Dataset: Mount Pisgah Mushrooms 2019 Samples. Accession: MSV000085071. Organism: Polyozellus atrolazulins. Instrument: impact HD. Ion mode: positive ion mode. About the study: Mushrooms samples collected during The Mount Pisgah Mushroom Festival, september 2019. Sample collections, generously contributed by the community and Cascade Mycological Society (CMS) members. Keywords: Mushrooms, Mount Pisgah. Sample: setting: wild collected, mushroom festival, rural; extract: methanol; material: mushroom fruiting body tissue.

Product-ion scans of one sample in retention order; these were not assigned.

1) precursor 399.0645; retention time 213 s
121.0051 | 1.00 / 122.0097 | 0.06 / 133.0068 | 0.04 / 235.0123 | 0.04 / 239.0559 | 0.87 / 240.0590 | 0.11 / 267.0520 | 0.34 / 268.0565 | 0.04 / 279.0369 | 0.03 / 295.0485 | 0.75 / 296.0523 | 0.13 / 309.0268 | 0.04 / 313.0598 | 0.03 / 343.0715 | 0.07

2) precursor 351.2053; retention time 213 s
105.0436 | 0.03 / 119.0624 | 0.02 / 121.0781 | 0.02 / 131.0636 | 0.04 / 133.0782 | 0.04 / 143.0647 | 0.02 / 145.0799 | 0.04 / 147.0967 | 0.05 / 157.0804 | 0.06 / 161.0755 | 0.04 / 175.0907 | 0.02 / 187.1282 | 0.02 / 199.1305 | 0.03 / 217.1436 | 0.06 / 239.0558 | 0.05 / 269.0341 | 0.03 / 269.1779 | 0.03 / 285.1754 | 0.02 / 295.0507 | 0.02 / 297.0309 | 0.04 / 325.0240 | 0.13 / 331.1783 | 0.03 / 333.1935 | 0.32 / 334.1993 | 0.07 / 335.2088 | 0.16 / 349.1580 | 0.05 / 349.1880 | 0.04 / 351.2048 | 1.00

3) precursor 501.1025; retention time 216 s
293.0332 | 0.03 / 321.0292 | 0.51 / 322.0330 | 0.10 / 339.0406 | 1.00 / 340.0440 | 0.20 / 341.0469 | 0.03 / 381.0530 | 0.09 / 423.0646 | 0.08

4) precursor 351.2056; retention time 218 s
91.0278 | 0.05 / 131.0621 | 0.03 / 171.0993 | 0.04 / 213.9978 | 0.20 / 215.0026 | 0.03 / 232.0076 | 0.22 / 233.0113 | 0.04 / 258.0262 | 0.04 / 292.0483 | 0.43 / 293.0496 | 0.06 / 310.0631 | 0.08 / 325.0252 | 0.04 / 331.1774 | 0.12 / 332.1833 | 0.03 / 333.1898 | 0.05 / 349.1889 | 1.00 / 351.2046 | 0.58

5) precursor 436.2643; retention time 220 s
305.0336 | 0.04 / 309.0291 | 0.16 / 333.0301 | 0.03 / 337.0252 | 1.00 / 338.0286 | 0.10 / 351.0409 | 0.10 / 353.0217 | 0.04 / 354.0286 | 0.80 / 355.0325 | 0.13 / 361.0261 | 0.03 / 364.0135 | 0.04 / 379.0356 | 0.10

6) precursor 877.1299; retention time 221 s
337.0251 | 1.00 / 338.0286 | 0.21 / 339.0320 | 0.03 / 354.0285 | 0.17 / 355.0331 | 0.03 / 379.0373 | 0.74 / 380.0408 | 0.15 / 395.0335 | 0.09 / 396.0408 | 0.19 / 397.0445 | 0.04 / 438.0521 | 0.05 / 439.0613 | 0.03

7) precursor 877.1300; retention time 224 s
235.0085 | 0.04 / 337.0248 | 1.00 / 338.0283 | 0.20 / 339.0311 | 0.03 / 354.0273 | 0.04 / 379.0373 | 0.70 / 380.0407 | 0.16 / 395.0328 | 0.09 / 396.0401 | 0.06 / 533.1036 | 0.11 / 534.1069 | 0.03

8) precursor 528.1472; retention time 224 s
289.0378 | 0.27 / 290.0415 | 0.05 / 307.0493 | 0.57 / 308.0529 | 0.10 / 325.0607 | 1.00 / 326.0642 | 0.18 / 367.0731 | 0.13 / 409.0854 | 0.09 / 427.0961 | 0.04 / 451.0970 | 0.04

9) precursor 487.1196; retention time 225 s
130.0614 | 0.04 / 175.0895 | 0.06 / 215.0175 | 0.08 / 231.0140 | 0.05 / 261.0423 | 0.08 / 279.0520 | 0.14 / 289.0377 | 0.58 / 290.0403 | 0.06 / 297.0642 | 0.04 / 307.0495 | 0.83 / 308.0525 | 0.13 / 311.0106 | 0.03 / 325.0611 | 1.00 / 326.0656 | 0.19 / 327.0685 | 0.04 / 337.0248 | 0.06 / 341.0181 | 0.13 / 349.0234 | 0.15 / 349.0610 | 0.04 / 367.0347 | 0.13 / 367.0709 | 0.16 / 368.0435 | 0.04 / 369.0179 | 0.04 / 373.0480 | 0.05 / 401.0399 | 0.06 / 409.0878 | 0.10 / 410.0867 | 0.04 / 415.0592 | 0.05

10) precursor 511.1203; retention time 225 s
168.1551 | 0.07 / 215.0185 | 0.07 / 216.0269 | 0.03 / 231.0155 | 0.04 / 261.0421 | 0.05 / 279.0536 | 0.09 / 289.0379 | 0.48 / 290.0415 | 0.09 / 307.0489 | 0.75 / 308.0523 | 0.15 / 325.0608 | 1.00 / 326.0643 | 0.22 / 327.0675 | 0.04 / 340.1810 | 0.05 / 340.2752 | 0.04 / 367.0734 | 0.18 / 368.0753 | 0.05 / 409.0848 | 0.12

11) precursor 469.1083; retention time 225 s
215.0205 | 0.16 / 216.0254 | 0.07 / 231.0132 | 0.08 / 261.0404 | 0.14 / 279.0529 | 0.20 / 280.0495 | 0.05 / 289.0370 | 0.72 / 290.0408 | 0.15 / 305.0331 | 0.05 / 307.0493 | 1.00 / 308.0544 | 0.23 / 321.0291 | 0.22 / 322.0324 | 0.04 / 323.0433 | 0.09 / 324.0179 | 0.06 / 324.0498 | 0.05 / 325.0197 | 0.05 / 325.0604 | 0.73 / 326.0630 | 0.24 / 337.0243 | 0.07 / 349.0251 | 0.67 / 350.0268 | 0.15 / 352.0137 | 0.05 / 367.0366 | 0.28 / 368.0420 | 0.08 / 368.0752 | 0.06 / 409.0870 | 0.05 / 435.0318 | 0.08

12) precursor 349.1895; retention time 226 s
81.0415 | 0.02 / 95.0571 | 0.02 / 105.0445 | 0.02 / 107.0621 | 0.04 / 109.0772 | 0.02 / 119.0614 | 0.02 / 120.0547 | 0.01 / 121.0781 | 0.03 / 131.0641 | 0.02 / 135.0950 | 0.02 / 137.0750 | 0.01 / 143.0629 | 0.01 / 145.0785 | 0.02 / 147.0953 | 0.03 / 151.0546 | 0.01 / 159.0950 | 0.03 / 165.0733 | 0.02 / 177.0689 | 0.04 / 183.0958 | 0.02 / 185.1157 | 0.02 / 203.1237 | 0.02 / 211.0464 | 0.02 / 259.1906 | 0.02 / 267.1551 | 0.02 / 287.1854 | 0.02 / 333.1918 | 0.03 / 347.1717 | 0.02 / 349.1894 | 1.00

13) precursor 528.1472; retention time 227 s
275.1122 | 0.06 / 289.0367 | 0.20 / 290.0435 | 0.03 / 307.0488 | 0.54 / 308.0524 | 0.11 / 325.0607 | 1.00 / 326.0632 | 0.19 / 337.0282 | 0.03 / 349.0233 | 0.05 / 367.0350 | 0.03 / 367.0713 | 0.12 / 377.0181 | 0.05 / 409.0489 | 0.05 / 409.0843 | 0.08 / 423.2610 | 0.04 / 427.0942 | 0.05 / 451.0645 | 0.05 / 451.0912 | 0.04 / 482.3329 | 0.04

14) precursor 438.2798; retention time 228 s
95.0595 | 0.10 / 124.0161 | 1.00 / 125.0189 | 0.07 / 305.0354 | 0.03 / 309.0297 | 0.12 / 337.0252 | 0.63 / 338.0289 | 0.11 / 351.0396 | 0.06 / 353.0197 | 0.03 / 379.0381 | 0.08 / 438.2790 | 0.30

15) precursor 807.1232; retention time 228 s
209.1012 | 1.00 / 210.1033 | 0.15 / 219.0884 | 0.03 / 265.1649 | 0.03 / 323.0446 | 0.21 / 324.0472 | 0.04 / 341.1502 | 0.16 / 343.2038 | 0.03 / 365.0573 | 0.04 / 383.0640 | 0.06 / 484.1207 | 0.07 / 489.0765 | 0.18 / 490.0782 | 0.07 / 603.0544 | 0.14 / 621.0658 | 0.09 / 622.0714 | 0.03 / 663.0810 | 0.06 / 705.0947 | 0.04 / 747.1029 | 0.04

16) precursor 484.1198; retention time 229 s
277.0373 | 0.04 / 305.0337 | 0.30 / 306.0370 | 0.06 / 323.0450 | 1.00 / 324.0484 | 0.19

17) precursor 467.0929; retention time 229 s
277.0376 | 0.10 / 305.0337 | 0.55 / 306.0368 | 0.11 / 323.0448 | 1.00 / 324.0483 | 0.21 / 365.0577 | 0.04

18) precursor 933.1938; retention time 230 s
305.0330 | 0.05 / 323.0450 | 1.00 / 324.0487 | 0.19 / 365.0576 | 0.50 / 366.0610 | 0.10 / 383.0687 | 0.11 / 407.0685 | 0.13 / 408.0723 | 0.03 / 425.0811 | 0.05 / 449.0822 | 0.05 / 489.0757 | 0.03

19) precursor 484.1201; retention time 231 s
277.0365 | 0.04 / 305.0340 | 0.32 / 306.0373 | 0.07 / 323.0446 | 1.00 / 324.0488 | 0.19

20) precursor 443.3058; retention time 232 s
84.0175 | 0.10 / 86.0693 | 0.11 / 99.0555 | 0.06 / 114.0307 | 0.21 / 119.0617 | 0.05 / 130.0273 | 0.44 / 132.0785 | 0.13 / 133.0799 | 0.06 / 142.0281 | 0.58 / 142.1379 | 0.11 / 145.0809 | 0.05 / 147.0960 | 0.05 / 151.0907 | 0.28 / 161.1127 | 0.07 / 163.0911 | 0.16 / 179.1260 | 0.06 / 208.1536 | 0.10 / 217.1438 | 0.06 / 225.1814 | 0.10 / 254.1608 | 0.76 / 255.1645 | 0.17 / 259.1923 | 0.07 / 271.1882 | 1.00 / 272.1860 | 0.13 / 277.2040 | 0.12 / 359.0296 | 0.18 / 401.0428 | 0.06 / 410.2845 | 0.05

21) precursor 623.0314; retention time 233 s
289.9294 | 0.04 / 291.9254 | 0.04 / 331.9443 | 0.11 / 351.9519 | 0.06 / 393.9651 | 0.14 / 395.9616 | 0.04 / 413.9698 | 0.14 / 415.9669 | 0.10 / 455.9829 | 0.13 / 457.9796 | 0.04 / 475.9901 | 0.13 / 477.9854 | 0.26 / 478.9822 | 0.04 / 540.0034 | 0.74 / 541.0052 | 0.08 / 558.0145 | 0.28 / 623.0317 | 1.00

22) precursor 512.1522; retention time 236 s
215.0179 | 0.05 / 291.0537 | 0.60 / 292.0572 | 0.11 / 309.0652 | 1.00 / 310.0685 | 0.18 / 351.0776 | 0.11 / 411.1013 | 0.05

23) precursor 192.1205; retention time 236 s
91.0278 | 0.57 / 92.0324 | 0.05 / 109.0400 | 0.16 / 118.0408 | 0.03 / 119.0262 | 1.00 / 120.0298 | 0.08 / 192.1206 | 0.09

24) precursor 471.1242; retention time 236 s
215.0181 | 0.18 / 216.0239 | 0.04 / 263.0573 | 0.13 / 291.0535 | 0.93 / 292.0571 | 0.19 / 293.0581 | 0.03 / 309.0645 | 1.00 / 310.0680 | 0.21 / 351.0749 | 0.07

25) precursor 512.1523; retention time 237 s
215.0179 | 0.06 / 291.0538 | 0.61 / 292.0574 | 0.11 / 309.0653 | 1.00 / 310.0687 | 0.19 / 351.0778 | 0.10 / 411.1006 | 0.04

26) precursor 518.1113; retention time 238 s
292.0569 | 0.04 / 293.0624 | 0.03 / 309.0668 | 0.04 / 310.0689 | 0.04 / 311.0697 | 0.04 / 335.0096 | 0.04 / 339.0421 | 0.04 / 357.0506 | 0.05 / 367.0354 | 0.26 / 368.0408 | 0.05 / 371.0669 | 0.08 / 399.0650 | 0.29 / 400.0687 | 0.08 / 433.0839 | 0.13 / 434.0891 | 0.03 / 441.0762 | 0.04 / 475.0959 | 1.00 / 476.0989 | 0.25 / 477.1012 | 0.05 / 518.1115 | 0.22

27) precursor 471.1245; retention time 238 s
95.0592 | 0.11 / 121.0046 | 0.10 / 124.0163 | 0.13 / 137.0376 | 1.00 / 138.0402 | 0.10 / 149.0733 | 0.08 / 151.0544 | 0.08 / 151.0917 | 0.08 / 165.0352 | 0.77 / 169.0695 | 0.09 / 175.0892 | 0.13 / 215.0185 | 0.19 / 262.1082 | 0.50 / 280.1201 | 0.33 / 290.2013 | 0.08 / 291.0550 | 0.49 / 302.1820 | 0.08 / 306.1013 | 0.66 / 307.0556 | 0.12 / 309.0653 | 0.37 / 324.0488 | 0.08 / 351.0814 | 0.09 / 351.1728 | 0.11 / 384.1539 | 0.10 / 395.1405 | 0.16 / 454.1582 | 0.27 / 469.2764 | 0.15 / 469.3422 | 0.13

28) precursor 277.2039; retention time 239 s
77.0103 | 0.08 / 79.0261 | 0.32 / 81.0420 | 0.37 / 91.0275 | 0.46 / 93.0433 | 0.79 / 95.0590 | 0.44 / 105.0440 | 0.56 / 107.0612 | 0.67 / 109.0771 | 0.17 / 117.0457 | 0.08 / 119.0623 | 0.33 / 121.0772 | 0.46 / 129.0475 | 0.10 / 131.0625 | 0.19 / 133.0790 | 0.35 / 135.0944 | 1.00 / 136.0983 | 0.10 / 145.0793 | 0.28 / 147.0954 | 0.36 / 149.1114 | 0.43 / 159.0969 | 0.18 / 161.1124 | 0.19 / 163.1279 | 0.08 / 171.0979 | 0.08 / 177.1099 | 0.10 / 195.1188 | 0.08 / 275.1861 | 0.09 / 277.2028 | 0.27

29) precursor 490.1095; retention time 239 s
360.0790 | 0.15 / 388.0737 | 1.00 / 389.0785 | 0.24 / 390.0794 | 0.04 / 404.0707 | 0.03 / 405.0781 | 0.22 / 406.0808 | 0.06 / 430.0838 | 0.04

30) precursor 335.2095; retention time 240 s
81.0424 | 0.02 / 95.0581 | 0.03 / 105.0458 | 0.03 / 107.0609 | 0.02 / 119.0628 | 0.03 / 121.0789 | 0.02 / 131.0621 | 0.03 / 133.0805 | 0.03 / 144.0235 | 0.10 / 145.0792 | 0.03 / 147.0583 | 0.05 / 157.0795 | 0.03 / 161.0763 | 0.03 / 173.1148 | 0.02 / 185.1139 | 0.03 / 187.0929 | 0.03 / 201.1449 | 0.02 / 203.0921 | 0.03 / 211.1315 | 0.02 / 269.1760 | 0.05 / 271.1873 | 0.02 / 309.0299 | 0.07 / 315.1827 | 0.11 / 316.1845 | 0.04 / 317.1979 | 0.17 / 318.2058 | 0.03 / 333.1943 | 0.38 / 335.2100 | 1.00
